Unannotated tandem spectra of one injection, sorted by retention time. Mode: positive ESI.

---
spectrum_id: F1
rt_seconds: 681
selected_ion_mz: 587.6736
moz: [158.9979,216.9715,226.9991,229.1151,263.2250,275.1362,303.1942,305.3268,314.2776,353.1349,357.2222,363.0515,403.3559,423.2313,463.2514,503.3872,544.5869,587.6782]
intensity: [12,16,14,19,12,13,16,12,12,12,13,12,14,14,13,12,14,100]

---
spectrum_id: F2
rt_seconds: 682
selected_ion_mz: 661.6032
moz: [133.1182,175.0699,177.1224,190.1625,259.1254,308.2030,313.0488,352.3246,376.9013,383.2265,437.2993,477.4183,478.4241,519.4233,549.4532,603.7228,656.8209,661.6079]
intensity: [12,13,12,13,12,14,11,22,13,12,12,27,17,12,29,13,13,100]

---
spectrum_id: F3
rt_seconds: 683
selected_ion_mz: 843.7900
moz: [87.0656,107.9935,124.1349,160.0028,200.1634,261.2244,287.2411,641.6491,666.7812,671.6304,675.7585,684.8026,762.7643,780.7592,783.7455,784.3630,841.7688,843.7877]
intensity: [17,17,15,15,15,23,18,19,31,16,19,36,16,20,25,17,18,100]

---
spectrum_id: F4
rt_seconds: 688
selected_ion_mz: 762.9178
moz: [101.1173,124.1351,157.1902,159.0428,177.1920,184.1530,213.1972,258.7758,308.3089,324.2932,391.4579,569.1083,702.8246,759.8978,760.8320,760.9132,761.1557,762.9214]
intensity: [10,10,13,10,9,100,10,10,11,15,9,10,10,10,17,11,11,40]

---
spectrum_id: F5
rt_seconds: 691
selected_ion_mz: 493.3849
moz: [90.9799,128.9530,132.9977,179.1056,190.8677,195.1037,204.9798,223.1266,269.1323,269.2852,293.0899,321.1326,371.1638,381.2596,382.2633,490.3586,491.0896,493.3831]
intensity: [17,13,14,22,14,15,16,16,24,13,14,13,21,48,18,13,15,100]

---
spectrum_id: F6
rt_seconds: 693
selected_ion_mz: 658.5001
moz: [117.0923,118.0904,225.0747,283.2636,389.2730,432.2395,433.2411,434.2575,436.7372,544.3604,545.3690,546.3689,547.3826,548.3749,587.5402,655.4858,656.4877,658.5009]
intensity: [5,4,8,5,4,5,4,5,4,10,5,15,7,5,4,5,54,100]

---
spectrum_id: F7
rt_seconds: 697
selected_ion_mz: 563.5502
moz: [107.9894,135.0292,158.9985,247.3049,264.3282,282.3418,283.3392,301.8777,310.3822,357.2199,446.8329,451.4055,452.3949,560.6227,560.6700,561.4464,561.5385,563.5524]
intensity: [15,16,29,16,21,31,15,16,18,15,18,31,18,20,36,40,19,100]

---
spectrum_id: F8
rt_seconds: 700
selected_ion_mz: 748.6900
moz: [197.1242,200.1362,228.1787,261.0314,264.2371,311.3536,350.3325,532.5189,666.6750,667.6722,688.6525,689.6721,690.6543,744.7040,745.6935,745.7443,746.8222,748.6884]
intensity: [13,12,12,11,14,17,12,12,16,34,34,17,18,16,32,12,15,100]

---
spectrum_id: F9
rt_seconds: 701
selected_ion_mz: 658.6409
moz: [114.8903,197.1219,216.9698,225.1213,242.9734,265.3279,304.1817,381.4601,433.4251,434.3396,546.3863,546.4907,547.4919,548.5044,549.4630,577.5160,656.6335,658.6404]
intensity: [3,3,3,9,2,2,4,2,2,8,2,23,6,3,3,2,3,100]

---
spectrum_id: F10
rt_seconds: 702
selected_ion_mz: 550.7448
moz: [119.1114,163.0310,164.9608,176.1046,209.1745,216.9747,293.2235,349.0136,359.2643,367.3850,375.9124,384.0505,493.5096,500.6057,502.5068,517.4522,548.1722,550.7430]
intensity: [12,12,13,14,14,17,11,11,16,12,12,12,12,18,16,14,12,100]

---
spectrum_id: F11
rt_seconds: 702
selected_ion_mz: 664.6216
moz: [58.0350,87.0647,207.1067,225.1245,227.1372,229.1443,233.0762,258.2099,311.3719,379.3546,477.3300,551.4726,601.5742,603.5845,660.6444,661.6017,662.6049,664.6227]
intensity: [18,17,26,29,28,17,18,21,19,29,20,18,24,19,30,100,31,68]

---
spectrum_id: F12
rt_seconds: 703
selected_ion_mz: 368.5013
moz: [65.8962,86.1136,125.1214,173.0152,183.2183,184.9259,190.9379,250.7629,270.2331,279.0360,309.1371,324.3940,325.3986,331.2104,340.9081,349.2617,354.1308,365.9964]
intensity: [17,14,11,10,10,9,9,10,14,13,9,100,14,12,13,12,12,11]

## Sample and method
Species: Mus musculus
Mass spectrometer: maXis
Health: healthy
Method: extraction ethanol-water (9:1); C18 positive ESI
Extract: ethanol-water (9:1)
Genotype: germ free
Sex: female
Data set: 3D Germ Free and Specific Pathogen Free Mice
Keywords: mouse
